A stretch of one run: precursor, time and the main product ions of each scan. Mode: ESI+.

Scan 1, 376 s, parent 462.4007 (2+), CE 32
459.7281 10
459.5424 10
459.4016 11
407.7612 9
381.8335 11
152.6414 9
136.0763 17
129.1027 32
121.0836 11
120.0810 100
110.0716 46
105.0648 11
84.0811 26
84.0446 30
70.0654 27
67.6742 10

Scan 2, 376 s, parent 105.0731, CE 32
105.0702 16
102.9478 11
91.0574 21
90.9478 43
86.9526 10
73.0470 27
72.9372 100
56.9424 10

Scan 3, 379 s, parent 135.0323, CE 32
106.9637 5
104.9485 8
91.9398 4
87.1001 8
84.9597 100
58.9429 5

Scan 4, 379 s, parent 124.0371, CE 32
124.0388 100
112.0385 12
111.0233 68
110.9568 4
109.9630 3
108.9403 5
97.0070 8
96.0427 18
93.0130 15
92.9007 13
82.0732 5
59.9303 5

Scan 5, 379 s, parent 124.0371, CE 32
124.0387 100
112.0386 9
111.0234 72
109.9660 5
108.9391 4
97.0071 9
96.0424 17
93.0126 16
92.9489 4
92.9006 16
91.9033 4
78.9970 6
59.9303 6

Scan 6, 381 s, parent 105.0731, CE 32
105.0702 18
102.9479 11
91.0574 25
90.9479 39
86.9536 9
73.0467 26
72.9372 100
56.9426 13
55.9349 5

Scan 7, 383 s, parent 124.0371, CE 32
124.0387 100
112.0402 13
111.0234 68
109.9664 4
108.9402 3
97.0070 11
96.0424 16
93.0131 14
92.9500 4
92.9005 17
78.9962 3
69.0446 3
59.9302 5

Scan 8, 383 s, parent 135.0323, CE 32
106.9640 5
104.9480 8
91.9405 6
87.1000 11
84.9598 100

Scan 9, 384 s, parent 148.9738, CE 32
121.0283 17
106.9919 19
93.0126 11
84.9597 100

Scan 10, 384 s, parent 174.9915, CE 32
161.0104 100
158.9906 6
146.9956 8
142.9504 4
132.9787 10
118.9635 9
98.9596 17
84.9597 11
82.9418 6

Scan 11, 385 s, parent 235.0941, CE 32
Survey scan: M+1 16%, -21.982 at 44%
235.0922 100
220.9845 29
207.0565 12
202.9727 14
202.8985 10
193.0023 9
189.0448 15
174.9010 12
151.0906 9
84.9604 19
62.0220 8

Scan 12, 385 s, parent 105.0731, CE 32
105.0701 18
102.9477 9
91.0578 23
90.9478 37
86.9533 8
73.0469 24
72.9372 100
56.9424 11

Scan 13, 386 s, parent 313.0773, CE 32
299.0616 100
297.0493 4
283.0312 14
281.0499 23
265.0218 5
149.0231 13
91.0544 24

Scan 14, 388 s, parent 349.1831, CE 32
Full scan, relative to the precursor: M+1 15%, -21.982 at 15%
349.3851 1
349.3382 1
349.1831 100
348.9834 1

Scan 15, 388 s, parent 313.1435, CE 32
300.0674 5
299.0614 100
297.0457 7
283.0312 15
281.0499 19
265.0189 4
149.0227 12
91.0544 21

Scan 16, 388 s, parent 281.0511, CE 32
266.9977 100
266.9256 44
265.0202 95
262.9805 29
253.8799 60
248.9680 92
248.9052 55
238.9507 55
234.9501 42
226.8907 28
208.8830 46
174.8998 43
73.0467 39
51.0393 21

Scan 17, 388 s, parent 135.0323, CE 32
106.9640 5
104.9478 11
91.9405 5
87.1002 9
84.9598 100
58.9426 6

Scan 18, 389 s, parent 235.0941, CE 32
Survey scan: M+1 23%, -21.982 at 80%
235.0934 100
220.9848 15
220.9070 9
204.9849 9
202.9864 9
189.0460 14
188.9669 8
165.1465 9
161.0168 9
84.9600 11

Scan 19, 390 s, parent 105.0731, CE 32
105.0702 18
102.9476 9
91.0575 26
90.9477 39
86.9536 9
73.0469 24
72.9372 100
61.0841 4
56.9424 12

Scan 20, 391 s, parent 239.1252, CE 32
239.1272 100
227.0704 4
227.0217 20
225.0503 61
224.9692 10
224.9280 6
221.1157 28
217.0875 3
211.0293 4
209.0684 5
209.0210 4
207.0340 4
194.9615 6
181.9201 3
123.0421 4
120.0045 5
89.0604 3
84.9601 7
73.0467 3

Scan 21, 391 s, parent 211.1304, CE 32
211.1308 100
196.9198 3
193.0841 1
183.1476 1
178.9841 1
145.9671 1
132.9794 2
123.0411 2
104.9846 1
84.9597 1
80.9479 1
70.0652 1
69.9587 1

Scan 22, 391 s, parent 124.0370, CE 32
124.0390 100
122.0230 3
112.0387 13
111.0233 76
110.9573 4
109.9670 7
108.9411 4
97.0072 9
96.0426 17
93.0134 17
92.9499 3
92.9008 15
82.0732 4
78.9964 3
59.9302 5

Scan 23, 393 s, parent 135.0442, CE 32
135.0439 20
107.0854 4
107.0493 4
106.9632 6
104.9485 11
102.9697 4
91.9402 5
87.1003 10
84.9597 100
58.9429 5

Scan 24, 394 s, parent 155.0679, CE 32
141.0137 54
140.9403 25
127.0347 4
123.0031 15
122.9294 32
113.0190 100
108.9592 12
106.9440 9
99.0032 7
95.0085 13
93.9358 4
90.9034 38

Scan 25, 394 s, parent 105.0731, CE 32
105.0702 16
102.9475 10
91.0573 25
90.9479 39
86.9531 9
74.9528 4
73.0470 26
72.9372 100
61.0848 4
56.9423 11
55.9349 5
53.0390 5

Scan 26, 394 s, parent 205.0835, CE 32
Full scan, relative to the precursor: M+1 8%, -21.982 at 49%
205.0836 67
191.9711 20
190.9964 100
187.0011 11
177.9568 19
177.0423 4
176.9806 6
175.0005 6
172.9860 23
163.9781 6
159.9469 10
158.9712 5
149.0231 6
145.9665 15
144.9944 5
127.9561 11
102.9479 4
84.9592 10

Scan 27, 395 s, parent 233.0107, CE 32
220.9955 17
219.0236 70
218.9485 12
205.0738 14
205.0136 43
202.9857 13
201.0459 100
191.0586 12
190.9871 9
189.0177 21
188.9746 6
187.0033 21
184.9105 6
183.0331 8
175.0009 13
173.0486 84
171.0056 13
156.9917 9
155.0370 27
147.0333 13
118.9432 8
100.9915 12
99.0802 11
84.9601 29
74.9528 6
56.9656 7

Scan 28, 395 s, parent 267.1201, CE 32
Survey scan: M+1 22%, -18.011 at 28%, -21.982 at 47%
267.1226 100
221.1699 8
209.0773 11
161.9603 7

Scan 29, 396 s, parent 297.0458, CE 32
297.0440 86
285.0435 9
284.8820 4
283.0299 100
281.0509 78
266.9919 34
265.0179 32
248.9896 5
225.0434 12
91.0570 7
73.0470 19

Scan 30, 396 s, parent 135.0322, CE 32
106.9636 5
104.9489 9
102.9700 4
91.9402 6
87.1000 10
84.9597 100
58.9428 4

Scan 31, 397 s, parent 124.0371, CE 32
124.0389 100
112.0385 12
111.0234 76
110.9562 5
109.9658 5
108.9411 6
97.0070 11
96.0426 15
93.0125 12
92.9487 5
92.9006 16
82.0736 6
81.0699 3
78.9971 5
69.0333 4
59.9303 4

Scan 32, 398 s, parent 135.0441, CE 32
135.0436 12
106.9631 5
104.9481 9
91.9397 6
87.0998 10
84.9598 100
58.9429 4

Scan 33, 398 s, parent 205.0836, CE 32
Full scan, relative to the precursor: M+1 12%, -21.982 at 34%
205.0836 82
191.9713 23
190.9963 100
187.0017 9
177.9564 25
177.0410 4
176.9812 7
175.0002 6
172.9857 25
163.9774 7
159.9463 9
158.9713 5
154.9766 4
149.0238 9
145.9669 21
144.9580 5
141.9353 5
127.9564 11
84.9593 6
83.9298 5

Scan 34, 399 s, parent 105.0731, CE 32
105.0698 14
102.9479 9
91.0572 23
90.9477 35
86.9532 9
74.9527 4
73.0470 27
72.9372 100
56.9424 9

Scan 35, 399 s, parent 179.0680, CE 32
179.0657 45
161.0123 68
151.0288 8
150.9671 16
146.9717 10
136.9540 10
134.9956 7
133.0173 31
132.9798 26
132.9585 36
122.9741 6
120.0814 10
118.9426 22
116.9631 17
115.0067 12
104.9846 18
104.9632 22
102.9696 17
102.9479 6
90.9476 23
88.9690 5
88.9321 7
86.9541 6
84.9597 100
74.9530 11
72.9370 25
56.9653 10
56.9428 8

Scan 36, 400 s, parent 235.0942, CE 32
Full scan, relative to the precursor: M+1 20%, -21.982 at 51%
235.0908 100
220.9846 38
220.8995 13
207.0545 23
190.9716 13
189.0457 16
188.9669 13
146.9949 11
89.9389 11
84.9596 34

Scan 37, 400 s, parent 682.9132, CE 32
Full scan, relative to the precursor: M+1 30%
606.8319 100
566.8255 74
100.9424 59

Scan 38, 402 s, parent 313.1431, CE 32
300.0604 4
299.0612 100
297.0467 9
283.0306 11
281.0485 17
265.0181 6
149.0228 12
91.0545 19

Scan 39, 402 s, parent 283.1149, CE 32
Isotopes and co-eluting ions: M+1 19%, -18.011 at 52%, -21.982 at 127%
268.9832 42
268.9235 100
209.0778 61
159.0109 27
84.9598 32
58.9330 25

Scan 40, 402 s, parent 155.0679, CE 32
141.0135 53
140.9402 28
127.0342 5
123.0032 13
122.9293 31
113.0190 100
108.9594 10
106.9436 10
99.0033 8
95.0084 11
90.9033 41
80.9928 4

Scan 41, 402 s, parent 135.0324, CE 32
106.9637 6
104.9477 12
102.9697 4
91.9405 7
87.0998 11
84.9597 100
58.9428 6

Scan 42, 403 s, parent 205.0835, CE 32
205.0824 30
191.9721 20
191.0357 4
190.9962 100
187.0011 12
177.9565 19
176.9806 6
172.9858 24
163.9768 5
159.9458 7
156.9911 4
154.9747 5
149.0235 8
145.9670 14
144.9943 4
144.9585 4
127.9561 11
102.9478 4
84.9595 7
83.9299 4

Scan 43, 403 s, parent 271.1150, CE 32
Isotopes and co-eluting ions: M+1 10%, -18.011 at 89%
271.1139 78
256.9074 100
232.2871 22
228.9142 43
200.9156 78
197.0783 85
145.1012 21
123.0419 34
84.9597 66

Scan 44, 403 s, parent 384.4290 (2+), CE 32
443.4112 13
368.9174 39
368.4158 100
367.9210 23
322.9512 27
308.9367 20
304.9443 32
294.9605 25
276.9496 21
231.9150 16
220.8833 23
218.8680 21
208.8834 22
203.8807 16
202.8732 25
190.8747 25
186.9708 12
77.7449 11
77.3209 13
67.9354 15

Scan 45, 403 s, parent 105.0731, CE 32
105.0695 16
102.9474 9
91.0571 27
90.9478 40
86.9531 11
73.0468 28
72.9371 100
56.9424 13
55.9351 4

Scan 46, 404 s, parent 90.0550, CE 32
72.0808 100

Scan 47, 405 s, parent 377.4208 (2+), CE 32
656.2867 67
506.0562 65
348.3829 100
333.3906 81
304.9427 69
271.6612 72
202.8732 89
129.8512 65
98.5950 69
62.0188 53
61.7075 76

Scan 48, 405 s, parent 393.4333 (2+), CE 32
703.9071 54
388.9109 61
257.0667 43
220.8849 69
202.8750 100
146.4379 47
109.6937 48
79.5088 43
54.8977 53

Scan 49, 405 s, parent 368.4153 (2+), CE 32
312.6051 83
207.8711 86
202.8784 100
70.7289 74
53.4127 75

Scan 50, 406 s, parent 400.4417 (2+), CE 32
410.4791 76
368.4130 98
220.8844 100
202.8757 76
196.7471 67
188.3675 60
121.8315 59
117.1124 68
92.9583 69
90.1812 59
58.6193 66

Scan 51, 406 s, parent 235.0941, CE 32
235.0905 100
220.9840 27
207.0546 26
202.9739 18
193.0043 16
189.0442 41
163.0294 20
84.9601 34

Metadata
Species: Homo sapiens
Mass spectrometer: Thermo Q Exactive HF-X Orbitrap
Preparation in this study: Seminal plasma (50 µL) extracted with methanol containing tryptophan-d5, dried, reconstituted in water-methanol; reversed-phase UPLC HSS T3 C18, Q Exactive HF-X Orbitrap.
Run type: standard
Material: NIST SRM 1950 blood plasma
Sample: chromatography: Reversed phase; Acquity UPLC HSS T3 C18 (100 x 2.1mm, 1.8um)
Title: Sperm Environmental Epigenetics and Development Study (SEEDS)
